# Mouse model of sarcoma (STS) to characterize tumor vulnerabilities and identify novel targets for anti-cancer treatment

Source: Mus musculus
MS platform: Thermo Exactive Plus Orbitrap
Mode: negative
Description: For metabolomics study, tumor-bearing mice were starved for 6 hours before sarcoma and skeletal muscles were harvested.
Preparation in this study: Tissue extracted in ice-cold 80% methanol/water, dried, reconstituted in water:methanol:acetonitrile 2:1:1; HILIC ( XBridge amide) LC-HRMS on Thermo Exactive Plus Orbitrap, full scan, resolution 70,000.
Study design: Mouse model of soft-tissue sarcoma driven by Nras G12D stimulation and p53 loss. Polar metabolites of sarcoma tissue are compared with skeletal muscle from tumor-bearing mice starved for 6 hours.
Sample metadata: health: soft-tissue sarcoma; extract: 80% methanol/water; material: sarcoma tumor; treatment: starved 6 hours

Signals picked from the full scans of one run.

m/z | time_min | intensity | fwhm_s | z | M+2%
136.052 | 9.62 | 6.6e3 | 19 | - | -
124.007 | 9.65 | 2.8e5 | 66 | - | -
138.942 | 9.65 | 4.3e4 | 20 | - | -
171.007 | 9.65 | 3.6e4 | 70 | - | -
125.043 | 9.65 | 2.3e4 | 10 | - | -
432.816 | 9.65 | 1.6e4 | 16 | - | -
280.883 | 9.65 | 1.1e4 | 53 | - | -
119.000 | 9.65 | 1.1e4 | 64 | - | -
114.926 | 9.65 | 1.1e4 | 25 | - | -
318.865 | 9.65 | 8.2e3 | 15 | - | -
154.916 | 9.65 | 7.8e3 | 27 | - | -
110.072 | 9.67 | 1.4e5 | 23 | 1 | -
220.887 | 9.67 | 1.0e5 | 23 | - | -
426.023 | 9.67 | 1.0e5 | 75 | - | -
192.958 | 9.67 | 5.5e4 | 27 | - | -
150.947 | 9.67 | 3.3e4 | 33 | - | -
161.010 | 9.67 | 3.3e4 | 65 | - | -
140.012 | 9.67 | 3.3e4 | 74 | - | -
260.026 | 9.67 | 1.5e4 | 65 | - | -
134.926 | 9.67 | 1.1e4 | 30 | - | -
230.914 | 9.67 | 8.3e3 | 19 | - | -
226.103 | 9.67 | 6.9e3 | 31 | - | -
159.992 | 9.67 | 6.5e3 | 12 | - | -
160.949 | 9.69 | 6.1e4 | 25 | - | -
145.062 | 9.69 | 5.1e4 | 62 | - | -
116.960 | 9.69 | 4.7e4 | 28 | - | -
338.989 | 9.69 | 3.4e4 | 80 | - | -
214.928 | 9.69 | 1.3e4 | 39 | - | -
342.826 | 9.69 | 1.2e4 | 22 | - | -
384.996 | 9.69 | 1.2e4 | 22 | - | -
280.900 | 9.69 | 1.1e4 | 44 | - | -
196.926 | 9.69 | 7.5e3 | 21 | - | -
118.051 | 9.69 | 7.1e3 | 73 | - | -
116.978 | 9.69 | 6.6e3 | 21 | - | -
182.931 | 9.69 | 6.4e3 | 19 | - | -
238.943 | 9.69 | 6.1e3 | 56 | - | -
261.028 | 9.69 | 6.1e3 | 77 | - | -
347.040 | 9.72 | 2.0e5 | 78 | 1 | -
346.056 | 9.72 | 5.6e4 | 71 | 1 | -
256.938 | 9.72 | 2.7e4 | 28 | - | -
625.189 | 9.72 | 2.3e4 | 15 | - | -
194.937 | 9.72 | 1.6e4 | 60 | - | -
242.080 | 9.72 | 1.3e4 | 50 | - | -
448.790 | 9.72 | 1.0e4 | 21 | - | -
382.819 | 9.72 | 9.9e3 | 25 | - | -
442.018 | 9.72 | 9.9e3 | 63 | - | -
256.864 | 9.72 | 8.8e3 | 26 | - | -
255.075 | 9.74 | 1.7e4 | 65 | - | -
216.994 | 9.74 | 1.3e4 | 120 | - | -
427.027 | 9.74 | 1.2e4 | 59 | - | -
194.956 | 9.74 | 6.1e3 | 10 | - | -
145.051 | 9.74 | 6.0e3 | 13 | - | -
236.861 | 9.77 | 1.4e4 | 22 | - | -
276.854 | 9.77 | 1.1e4 | 24 | - | -
238.889 | 9.77 | 9.9e3 | 53 | - | -
163.008 | 9.77 | 7.1e3 | 90 | - | -
148.044 | 9.79 | 7.2e3 | 32 | - | -
174.947 | 9.82 | 4.7e4 | 70 | - | -
113.025 | 9.82 | 2.7e4 | 37 | - | -
130.062 | 9.82 | 2.5e4 | 53 | - | -
356.104 | 9.84 | 2.3e4 | 41 | - | -
296.857 | 9.84 | 6.6e3 | 32 | - | -
296.083 | 9.87 | 1.7e4 | 35 | - | -
254.959 | 9.89 | 1.6e4 | 70 | - | -
306.077 | 9.89 | 1.3e4 | 67 | - | -
238.982 | 9.89 | 1.2e4 | 90 | - | -
505.989 | 9.89 | 9.6e3 | 66 | - | -
236.948 | 9.89 | 7.7e3 | 42 | - | -
152.927 | 9.92 | 8.4e3 | 54 | - | -
176.936 | 9.94 | 1.5e4 | 77 | - | -
172.917 | 9.94 | 8.1e3 | 47 | - | -
178.960 | 10.05 | 2.0e4 | 101 | - | -
183.054 | 10.05 | 9.6e3 | 8 | - | -
252.970 | 10.07 | 2.3e4 | 84 | - | -
141.011 | 10.07 | 2.0e4 | 19 | - | -
211.084 | 10.07 | 1.2e4 | 13 | - | -
152.971 | 10.07 | 1.1e4 | 59 | - | -
120.020 | 10.07 | 8.5e3 | 84 | - | -
160.016 | 10.10 | 5.3e4 | 118 | - | -
141.012 | 10.10 | 2.1e4 | 23 | - | -
234.976 | 10.10 | 1.3e4 | 72 | - | -
274.994 | 10.10 | 6.4e3 | 97 | - | -
119.002 | 10.13 | 1.1e4 | 92 | - | -
115.025 | 10.13 | 7.6e3 | 83 | - | -
344.853 | 10.13 | 7.5e3 | 50 | - | -
410.825 | 10.13 | 7.3e3 | 49 | - | -
210.959 | 10.18 | 1.5e4 | 70 | - | -
161.019 | 10.18 | 7.7e3 | 86 | - | -
299.138 | 10.21 | 7.8e3 | 9 | - | -
359.160 | 10.23 | 1.1e5 | 11 | 1 | -
285.123 | 10.23 | 2.9e4 | 9 | - | -
361.139 | 10.23 | 2.5e4 | 9 | - | -
214.049 | 10.23 | 2.5e4 | 11 | - | -
196.038 | 10.23 | 1.9e4 | 11 | - | -
140.966 | 10.23 | 8.1e3 | 71 | - | -
240.064 | 10.23 | 7.5e3 | 9 | - | -
219.135 | 10.28 | 1.0e4 | 24 | - | -
264.909 | 10.28 | 7.1e3 | 38 | - | -
310.935 | 10.28 | 6.2e3 | 39 | - | -
201.033 | 10.31 | 1.2e4 | 113 | - | -
394.850 | 10.31 | 6.5e3 | 34 | - | -
328.879 | 10.34 | 7.3e3 | 44 | - | -
400.869 | 10.34 | 6.5e3 | 28 | - | -
187.109 | 10.34 | 6.2e3 | 39 | - | -
117.004 | 10.36 | 6.9e4 | 115 | 1 | -
203.140 | 10.36 | 7.5e3 | 15 | - | -
196.979 | 10.36 | 6.7e3 | 59 | - | -
262.908 | 10.36 | 6.5e3 | 27 | - | -
114.936 | 10.39 | 2.5e4 | 9 | - | -
134.961 | 10.39 | 7.4e3 | 68 | - | -
106.041 | 10.39 | 6.4e3 | 44 | - | -
236.992 | 10.41 | 1.1e5 | 107 | - | -
244.167 | 10.41 | 6.2e4 | 12 | 1 | -
161.013 | 10.41 | 4.0e4 | 110 | - | -
216.992 | 10.41 | 1.3e4 | 161 | - | -
168.949 | 10.41 | 1.1e4 | 59 | - | -
342.144 | 10.41 | 1.1e4 | 10 | - | -
326.170 | 10.41 | 1.1e4 | 9 | - | -
157.098 | 10.41 | 1.0e4 | 16 | - | -
201.136 | 10.43 | 1.2e5 | 16 | 1 | -
201.088 | 10.43 | 2.4e4 | 12 | - | -
306.167 | 10.43 | 2.2e4 | 12 | - | -
214.120 | 10.43 | 1.3e4 | 12 | - | -
290.173 | 10.43 | 1.3e4 | 12 | - | -
266.149 | 10.43 | 6.7e3 | 10 | - | -
415.257 | 10.46 | 1.0e5 | 13 | 1 | -
296.162 | 10.46 | 2.8e4 | 12 | - | -
237.993 | 10.46 | 1.8e4 | 98 | - | -
160.019 | 10.46 | 1.5e4 | 108 | - | -
341.220 | 10.46 | 1.4e4 | 12 | - | -
355.236 | 10.46 | 9.7e3 | 12 | - | -
246.930 | 10.46 | 9.4e3 | 32 | - | -
216.135 | 10.48 | 1.0e5 | 14 | 1 | -
194.982 | 10.48 | 2.8e4 | 88 | - | -
417.236 | 10.48 | 1.2e4 | 12 | - | -
339.204 | 10.48 | 8.0e3 | 10 | - | -
202.120 | 10.51 | 2.3e4 | 16 | - | -
359.016 | 10.51 | 9.5e3 | 107 | - | -
121.014 | 10.51 | 7.2e3 | 86 | - | -
189.125 | 10.55 | 1.2e5 | 18 | 1 | -
238.990 | 10.55 | 1.7e4 | 106 | - | -
253.131 | 10.55 | 1.2e4 | 11 | - | -
241.117 | 10.55 | 7.2e3 | 11 | - | -
159.114 | 10.58 | 3.0e5 | 15 | 1 | -
245.055 | 10.58 | 1.3e4 | 13 | - | -
373.001 | 10.58 | 1.1e4 | 10 | - | -
258.157 | 10.58 | 8.2e3 | 13 | - | -
244.141 | 10.58 | 8.2e3 | 11 | - | -
327.202 | 10.58 | 8.0e3 | 13 | - | -
287.039 | 10.58 | 7.6e3 | 11 | - | -
112.041 | 10.58 | 6.9e3 | 36 | - | -
143.083 | 10.60 | 4.5e4 | 17 | - | -
243.075 | 10.60 | 3.9e4 | 13 | - | -
199.070 | 10.60 | 2.7e4 | 15 | - | -
245.099 | 10.60 | 2.6e4 | 15 | - | -
181.059 | 10.60 | 2.4e4 | 14 | - | -
219.066 | 10.60 | 2.1e4 | 18 | - | -
267.094 | 10.60 | 1.9e4 | 14 | - | -
299.171 | 10.60 | 1.1e4 | 15 | - | -
263.068 | 10.60 | 9.6e3 | 14 | - | -
267.037 | 10.60 | 8.6e3 | 14 | - | -
133.014 | 10.62 | 3.0e5 | 27 | - | -
227.101 | 10.62 | 2.6e5 | 18 | 1 | -
313.186 | 10.62 | 2.0e5 | 14 | 1 | -
185.091 | 10.62 | 1.1e5 | 15 | 1 | -
247.166 | 10.62 | 8.7e4 | 14 | 1 | -
287.110 | 10.62 | 5.2e4 | 17 | 1 | -
229.081 | 10.62 | 4.7e4 | 18 | - | -
161.093 | 10.62 | 3.8e4 | 18 | - | -
115.004 | 10.62 | 3.7e4 | 27 | - | -
265.057 | 10.62 | 3.1e4 | 15 | - | -
303.088 | 10.62 | 3.1e4 | 17 | - | -
261.077 | 10.62 | 2.7e4 | 15 | - | -
128.072 | 10.62 | 2.0e4 | 15 | - | -
329.160 | 10.62 | 1.8e4 | 13 | - | -
201.065 | 10.62 | 1.4e4 | 14 | - | -
251.063 | 10.62 | 1.3e4 | 11 | - | -
291.055 | 10.62 | 1.3e4 | 14 | - | -
307.029 | 10.62 | 1.1e4 | 13 | - | -
147.030 | 10.62 | 1.0e4 | 34 | - | -
141.067 | 10.62 | 1.0e4 | 18 | - | -
357.027 | 10.62 | 1.0e4 | 10 | - | -
187.145 | 10.62 | 1.0e4 | 13 | - | -
205.054 | 10.62 | 9.5e3 | 20 | - | -
175.061 | 10.62 | 8.9e3 | 24 | - | -
285.039 | 10.62 | 8.8e3 | 17 | - | -
259.175 | 10.62 | 7.6e3 | 27 | - | -
165.065 | 10.62 | 6.7e3 | 11 | - | -
319.064 | 10.65 | 4.0e4 | 15 | - | -
114.936 | 10.65 | 3.1e4 | 16 | - | -
203.057 | 10.65 | 2.5e4 | 27 | - | -
168.981 | 10.65 | 1.8e4 | 86 | - | -
203.089 | 10.65 | 1.8e4 | 15 | - | -
117.019 | 10.65 | 1.5e4 | 28 | - | -
281.031 | 10.65 | 6.5e3 | 14 | - | -
322.150 | 10.65 | 6.5e3 | 18 | - | -
230.076 | 10.67 | 9.3e4 | 18 | - | -
173.129 | 10.67 | 5.4e4 | 17 | 1 | -
213.086 | 10.67 | 2.1e4 | 27 | - | -
158.912 | 10.67 | 9.4e3 | 34 | - | -
165.041 | 10.67 | 7.9e3 | 34 | - | -
152.002 | 10.67 | 6.9e3 | 15 | - | -
145.062 | 10.69 | 3.5e4 | 27 | - | -
187.120 | 10.69 | 3.2e4 | 18 | - | -
191.020 | 10.69 | 3.0e4 | 97 | - | -
175.025 | 10.69 | 1.4e4 | 42 | - | -
313.090 | 10.69 | 1.3e4 | 13 | - | -
135.030 | 10.69 | 9.5e3 | 23 | - | -
289.108 | 10.69 | 7.1e3 | 17 | - | -
232.925 | 10.69 | 6.6e3 | 36 | - | -
243.081 | 10.69 | 6.5e3 | 15 | - | -
363.174 | 10.69 | 6.2e3 | 11 | - | -
160.911 | 10.69 | 6.1e3 | 85 | - | -
166.984 | 10.72 | 2.6e5 | 93 | 1 | -
323.146 | 10.72 | 1.1e5 | 16 | 1 | -
156.078 | 10.72 | 9.2e4 | 19 | 1 | -
255.108 | 10.72 | 8.0e4 | 20 | 1 | -
345.215 | 10.72 | 7.5e4 | 18 | 1 | -
145.093 | 10.72 | 5.9e4 | 13 | - | -
341.192 | 10.72 | 5.6e4 | 13 | 1 | -
258.171 | 10.72 | 4.2e4 | 28 | - | -
174.102 | 10.72 | 4.0e4 | 20 | - | -
196.994 | 10.72 | 3.4e4 | 28 | - | -
258.082 | 10.72 | 2.2e4 | 16 | - | -
195.051 | 10.72 | 1.9e4 | 27 | - | -
327.182 | 10.72 | 1.7e4 | 34 | 1 | -
141.012 | 10.72 | 1.5e4 | 30 | - | -
129.019 | 10.72 | 1.4e4 | 45 | - | -
485.199 | 10.72 | 1.4e4 | 7 | - | -
134.018 | 10.72 | 1.4e4 | 28 | - | -
119.035 | 10.72 | 1.3e4 | 34 | - | -
309.171 | 10.72 | 1.2e4 | 78 | - | -
184.995 | 10.72 | 1.2e4 | 37 | - | -
369.199 | 10.72 | 1.2e4 | 14 | - | -
239.040 | 10.72 | 1.1e4 | 18 | - | -
277.090 | 10.72 | 1.0e4 | 23 | - | -
125.036 | 10.72 | 9.9e3 | 31 | - | -
188.010 | 10.72 | 9.6e3 | 78 | - | -
150.042 | 10.72 | 9.1e3 | 29 | - | -
231.063 | 10.72 | 7.0e3 | 19 | - | -
226.103 | 10.72 | 6.3e3 | 16 | - | -
367.197 | 10.72 | 6.1e3 | 20 | - | -
195.086 | 10.74 | 8.2e4 | 20 | 1 | 5
178.060 | 10.74 | 4.9e4 | 19 | - | -
167.983 | 10.74 | 2.5e4 | 90 | - | -
293.064 | 10.74 | 1.6e4 | 20 | - | -
211.061 | 10.74 | 1.5e4 | 17 | - | -
271.081 | 10.74 | 1.4e4 | 17 | - | -
301.051 | 10.74 | 1.3e4 | 26 | - | -
331.094 | 10.74 | 1.1e4 | 19 | - | -
271.073 | 10.74 | 1.1e4 | 13 | - | -
148.973 | 10.74 | 1.1e4 | 60 | - | -
155.046 | 10.74 | 6.3e3 | 30 | - | -
315.117 | 10.76 | 1.6e4 | 20 | - | -
235.079 | 10.76 | 1.6e4 | 21 | - | -
270.003 | 10.76 | 1.4e4 | 98 | - | -
132.080 | 10.76 | 8.5e3 | 17 | - | -
229.062 | 10.76 | 7.4e3 | 23 | - | -
241.092 | 10.76 | 6.6e3 | 16 | - | -
240.001 | 10.79 | 1.1e4 | 169 | - | -
155.947 | 10.79 | 7.5e3 | 73 | - | -
255.096 | 10.81 | 9.4e3 | 19 | - | -
173.098 | 10.83 | 1.3e4 | 13 | - | -
355.210 | 10.86 | 9.3e3 | 20 | - | -
201.016 | 10.98 | 1.5e4 | 34 | - | -
232.975 | 11.18 | 2.9e4 | 119 | - | -
201.018 | 11.26 | 9.1e3 | 38 | - | -
179.056 | 11.47 | 2.2e4 | 6 | - | -
325.185 | 11.92 | 9.6e3 | 76 | - | -
311.169 | 12.21 | 8.8e3 | 91 | - | -
